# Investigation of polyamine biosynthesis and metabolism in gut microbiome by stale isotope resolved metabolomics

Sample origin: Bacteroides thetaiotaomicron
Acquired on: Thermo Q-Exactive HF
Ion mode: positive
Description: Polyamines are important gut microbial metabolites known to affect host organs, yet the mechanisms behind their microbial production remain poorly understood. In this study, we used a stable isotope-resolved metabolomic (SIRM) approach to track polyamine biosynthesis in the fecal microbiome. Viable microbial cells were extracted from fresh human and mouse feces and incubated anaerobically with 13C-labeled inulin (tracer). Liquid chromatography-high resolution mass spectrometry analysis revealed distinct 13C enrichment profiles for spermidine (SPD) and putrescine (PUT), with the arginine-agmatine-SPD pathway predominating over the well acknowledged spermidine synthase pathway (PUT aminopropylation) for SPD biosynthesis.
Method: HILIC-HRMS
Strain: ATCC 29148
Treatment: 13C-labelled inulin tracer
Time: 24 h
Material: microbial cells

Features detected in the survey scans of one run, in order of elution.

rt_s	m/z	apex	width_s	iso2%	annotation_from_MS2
32	109.076	6.2e6	2	-
32	122.071	5.9e6	2	-
32	123.092	5.4e6	2	-
32	110.071	5.1e6	2	-
32	95.061	4.4e6	2	-
32	70.066	3.6e6	2	-
32	148.087	3.2e6	2	-
32	126.102	2.7e7	2	-	C6H12N3+
32	111.092	2.6e7	3	4
32	97.076	2.4e7	2	-	C5H9N2+
32	88.076	2.4e7	3	-	C4H10NO+
32	112.087	2.3e7	2	-
32	140.118	2.2e7	2	-
32	165.113	1.4e7	2	-	C8H13N4+
32	87.092	1.3e7	2	-
32	154.134	1.2e7	2	-
32	179.129	1.2e7	2	-
32	98.072	1.2e7	2	-
32	167.129	1.2e7	2	-
32	125.107	1.1e7	2	-
32	73.077	1.0e7	2	-
32	151.098	1.0e7	2	20
32	153.113	1.0e7	2	-
32	127.087	1.0e7	2	-
32	101.108	9.4e6	2	-
32	166.134	8.9e6	2	-
32	168.113	8.7e6	2	-
32	124.087	8.3e6	2	-
32	141.102	7.9e6	2	-
32	154.097	7.7e6	2	-
32	177.113	7.5e6	2	-
32	99.092	7.5e6	2	-
32	182.129	7.4e6	2	-
32	115.087	7.2e6	2	-
32	191.129	7.1e6	2	-	C10H15N4+
32	129.102	7.0e6	2	-
32	195.124	6.9e6	2	-	C9H15N4O+
32	74.061	6.7e6	2	-
32	209.139	6.7e6	2	-
32	113.071	6.4e6	2	-
32	183.124	6.3e6	2	-	C8H15N4O+
32	115.123	6.3e6	3	-
32	156.113	6.0e6	2	-
32	139.123	5.8e6	2	-
32	205.144	5.7e6	2	-
32	114.103	5.7e6	2	-
32	155.129	5.7e6	2	-
32	170.129	5.7e6	2	-
32	85.076	5.6e6	2	-
32	150.102	5.5e6	2	-
32	101.071	5.4e6	2	-
32	192.124	5.4e6	2	-
32	140.082	5.3e6	2	-
32	142.097	5.3e6	2	-
32	139.098	5.3e6	2	-
32	141.113	5.1e6	2	-
32	169.108	5.0e6	2	-
32	180.113	4.9e6	2	-
32	196.144	4.8e6	2	-
32	131.081	4.8e6	2	-
32	127.123	4.8e6	2	-
32	164.118	4.8e6	2	-
32	181.108	4.8e6	2	-
32	143.118	4.8e6	2	-
32	207.124	4.7e6	2	-
32	180.149	4.5e6	2	-
32	221.139	4.4e6	2	-	C11H17N4O+
32	166.097	4.3e6	2	-
32	155.118	4.3e6	2	-
32	163.097	4.2e6	2	-
32	145.097	4.0e6	2	-
32	178.134	3.9e6	2	-
32	194.129	3.9e6	2	-
32	204.124	3.8e6	2	-
32	184.144	3.8e6	2	-
32	128.082	3.8e6	2	-
32	108.056	3.7e6	2	-	C5H6N3+
32	137.082	3.7e6	2	-
32	193.108	3.6e6	2	-
32	144.113	3.5e6	2	-
32	184.108	3.3e6	2	-
32	198.123	3.3e6	2	-	C9H16N3O2+
32	180.124	3.3e6	2	-
34	100.076	2.2e7	33	-
34	74.097	1.1e7	4	-
34	113.108	5.5e6	5	-
35	88.076	2.4e7	5	-	C4H10NO+
37	128.954	8.8e6	6	-
45	88.076	1.2e7	4	-
48	383.399	1.6e7	57	-
51	102.128	1.3e7	11	-
51	88.076	1.1e7	3	-
52	88.076	1.0e7	2	-
56	88.076	1.0e7	3	-
59	88.076	9.3e6	3	-
61	88.076	9.6e6	1	-
62	102.128	1.4e7	12	-
67	102.128	1.4e7	2	-
67	100.076	1.1e7	2	-
68	100.076	1.2e7	2	-
